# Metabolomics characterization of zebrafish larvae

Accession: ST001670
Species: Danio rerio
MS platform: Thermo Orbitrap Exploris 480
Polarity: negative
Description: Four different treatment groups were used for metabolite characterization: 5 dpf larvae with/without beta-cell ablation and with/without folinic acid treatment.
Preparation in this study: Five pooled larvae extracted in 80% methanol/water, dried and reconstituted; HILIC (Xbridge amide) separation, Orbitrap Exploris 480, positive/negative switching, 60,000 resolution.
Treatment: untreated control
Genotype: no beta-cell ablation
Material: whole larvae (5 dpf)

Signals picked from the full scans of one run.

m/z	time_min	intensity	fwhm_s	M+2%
412.078	7.26	1.6e5	5	-
530.246	7.26	1.5e5	3	-
389.167	7.26	1.4e5	3	-
334.120	7.26	1.2e5	4	-
332.146	7.26	1.2e5	6	-
187.109	7.26	9.7e4	4	-
461.128	7.26	9.5e4	3	-
233.030	7.26	9.3e4	4	-
217.066	7.26	7.4e4	5	-
338.048	7.26	7.0e4	3	-
363.019	7.27	4.0e5	3	-
249.978	7.27	3.8e5	4	-
120.032	7.27	3.6e5	7	-
263.071	7.27	3.0e5	5	-
174.005	7.27	2.9e5	4	-
342.000	7.27	2.3e5	3	-
168.991	7.27	1.8e5	5	-
93.021	7.27	1.8e5	5	-
243.099	7.27	9.9e4	3	-
507.061	7.28	5.1e5	3	-
413.043	7.28	5.1e5	7	-
195.051	7.28	4.9e5	9	-
323.029	7.28	4.7e5	5	-
412.112	7.28	4.5e5	6	-
347.013	7.28	4.4e5	4	-
271.926	7.28	4.2e5	5	-
373.173	7.28	3.9e5	3	-
377.166	7.28	3.8e5	5	-
259.076	7.28	3.4e5	4	-
285.945	7.28	2.8e5	3	-
327.984	7.28	2.7e5	4	-
295.094	7.28	2.4e5	4	-
451.220	7.28	2.1e5	4	-
231.968	7.28	1.7e5	3	-
368.060	7.28	1.5e5	3	-
336.057	7.28	1.4e5	5	-
314.019	7.28	1.3e5	5	-
843.717	7.28	1.3e5	3	-
322.045	7.28	1.2e5	3	-
412.220	7.28	1.1e5	3	-
237.007	7.28	1.1e5	3	-
262.057	7.28	9.5e4	5	-
265.075	7.28	9.1e4	8	-
129.056	7.28	7.8e4	9	-
341.183	7.28	7.4e4	5	-
300.157	7.28	7.2e4	3	-
302.148	7.29	6.7e5	3	-
361.061	7.29	5.8e5	5	-
154.975	7.29	5.2e5	6	-
479.084	7.29	4.9e5	3	-
352.064	7.29	4.5e5	3	-
343.138	7.29	4.3e5	5	-
358.084	7.29	3.2e5	4	-
440.080	7.29	2.6e5	3	-
296.008	7.29	2.6e5	3	-
357.994	7.29	2.3e5	3	-
244.130	7.29	2.2e5	8	-
402.020	7.29	2.1e5	3	-
211.039	7.29	1.6e5	6	-
332.046	7.29	1.4e5	3	-
444.033	7.29	1.3e5	3	-
469.135	7.29	1.2e5	5	-
376.163	7.29	1.1e5	3	-
116.983	7.29	9.2e4	4	-
161.022	7.29	7.0e4	9	-
493.070	7.30	5.5e5	4	-
367.955	7.30	4.3e5	4	-
517.112	7.30	3.1e5	5	-
347.039	7.30	3.0e5	3	-
209.030	7.30	1.9e5	10	-
268.983	7.30	1.7e5	3	-
440.038	7.30	1.6e5	5	-
268.974	7.30	1.5e5	3	-
187.092	7.31	6.9e5	5	-
193.035	7.31	6.5e5	5	-
285.113	7.31	5.1e5	5	-
324.094	7.31	3.8e5	5	-
285.069	7.31	3.6e5	4	-
215.033	7.31	3.0e5	5	-
267.962	7.31	2.7e5	4	-
491.055	7.31	2.7e5	3	-
481.014	7.31	2.5e5	3	-
223.065	7.31	2.5e5	7	-
238.964	7.31	2.4e5	5	-
430.194	7.31	2.3e5	4	-
272.089	7.31	1.9e5	4	-
402.131	7.31	1.6e5	3	-
160.038	7.31	1.1e5	9	-
326.989	7.33	6.0e5	4	-
416.075	7.33	5.8e5	5	-
523.999	7.33	4.2e5	4	-
316.091	7.33	2.7e5	4	-
637.058	7.33	2.4e5	4	-
186.992	7.33	2.2e5	10	-
267.953	7.33	1.9e5	3	-
687.284	7.33	1.7e5	5	-
192.023	7.33	1.6e5	5	-
211.001	7.33	1.6e5	3	-
178.973	7.33	1.5e5	5	-
515.055	7.33	1.5e5	3	-
79.776	7.33	9.8e4	3	-
150.053	7.34	6.9e5	5	-
730.077	7.34	6.5e5	4	-
632.100	7.34	5.8e5	4	-
161.046	7.34	5.6e5	8	-
119.035	7.34	5.4e5	11	-
336.131	7.34	5.3e5	7	-
196.895	7.34	5.1e5	5	-
154.064	7.34	4.3e5	5	-
285.973	7.34	4.3e5	9	-
509.065	7.34	4.2e5	6	-
147.043	7.34	3.7e5	5	-
332.006	7.34	3.4e5	5	-
363.096	7.34	2.6e5	3	-
628.114	7.34	2.6e5	3	-
529.135	7.34	2.4e5	4	-
195.951	7.34	2.3e5	9	-
365.050	7.34	2.1e5	5	-
309.074	7.34	1.6e5	4	-
221.053	7.34	1.6e5	4	-
248.030	7.34	1.4e5	4	-
211.026	7.35	6.9e5	5	-
120.981	7.35	6.7e5	6	-
113.024	7.35	6.2e5	7	-
714.994	7.35	5.2e5	4	-
167.066	7.35	4.5e5	6	-
74.024	7.35	4.3e5	7	-
828.053	7.35	4.2e5	3	-
143.035	7.35	4.0e5	5	-
581.089	7.35	3.7e5	5	-
390.092	7.35	3.6e5	2	-
133.046	7.35	3.4e5	5	-
673.269	7.35	3.4e5	7	-
357.082	7.35	3.4e5	5	-
531.098	7.35	3.0e5	4	-
285.058	7.35	2.8e5	5	-
387.972	7.35	2.7e5	3	-
382.140	7.35	2.4e5	6	-
396.113	7.35	2.1e5	5	-
231.082	7.36	7.1e5	7	-
245.097	7.36	7.0e5	6	-
239.077	7.36	6.5e5	7	-
71.014	7.36	4.3e5	7	-
105.038	7.36	3.0e5	8	-
130.062	7.36	1.7e5	5	-
225.062	7.37	7.0e5	7	-
566.051	7.37	5.1e5	7	-
118.041	7.37	4.9e5	6	-
75.534	7.37	3.7e5	5	-
123.048	7.37	3.2e5	7	-
382.101	7.37	2.9e5	3	-
149.055	7.37	2.8e5	6	-
257.142	7.37	2.7e5	10	-
822.183	7.37	2.6e5	3	-
184.073	7.37	2.6e5	9	-
196.941	7.37	2.3e5	5	-
511.164	7.37	2.3e5	3	-
236.023	7.37	2.1e5	7	-
402.098	7.38	4.7e5	4	-
610.145	7.38	4.3e5	4	-
807.101	7.38	3.9e5	5	-
289.986	7.38	3.1e5	4	-
142.975	7.38	2.9e5	11	-
227.079	7.38	1.8e5	6	-
709.124	7.39	5.7e5	4	-
360.141	7.39	5.7e5	4	-
429.163	7.39	5.0e5	3	-
197.102	7.39	4.6e5	4	-
475.143	7.39	3.6e5	5	-
324.117	7.39	2.8e5	5	-
97.959	7.39	2.7e5	6	-
238.128	7.39	2.5e5	5	-
400.652	7.40	7.0e5	3	-
196.933	7.40	6.1e5	7	-
397.102	7.40	6.0e5	5	-
75.535	7.40	5.3e5	3	-
596.067	7.40	5.2e5	5	-
669.205	7.40	5.2e5	4	-
241.012	7.40	4.1e5	6	-
196.923	7.40	3.7e5	4	-
668.704	7.40	3.1e5	3	-
286.129	7.40	2.9e5	5	-
98.964	7.40	2.6e5	6	-
415.147	7.40	2.4e5	3	-
156.991	7.40	2.4e5	9	-
440.038	7.40	2.1e5	3	-
242.123	7.40	1.9e5	5	-
226.178	7.40	1.5e5	7	-
160.061	7.41	7.2e5	5	-
619.214	7.41	6.7e5	4	-
485.114	7.41	5.3e5	4	-
572.113	7.41	3.6e5	3	-
247.057	7.41	2.7e5	3	-
112.052	7.41	2.5e5	19	-
289.010	7.41	2.4e5	3	-
275.088	7.41	2.3e5	4	-
472.089	7.41	2.1e5	3	-
413.016	7.41	1.9e5	5	-
334.880	7.41	1.9e5	11	-
549.109	7.41	1.8e5	3	-
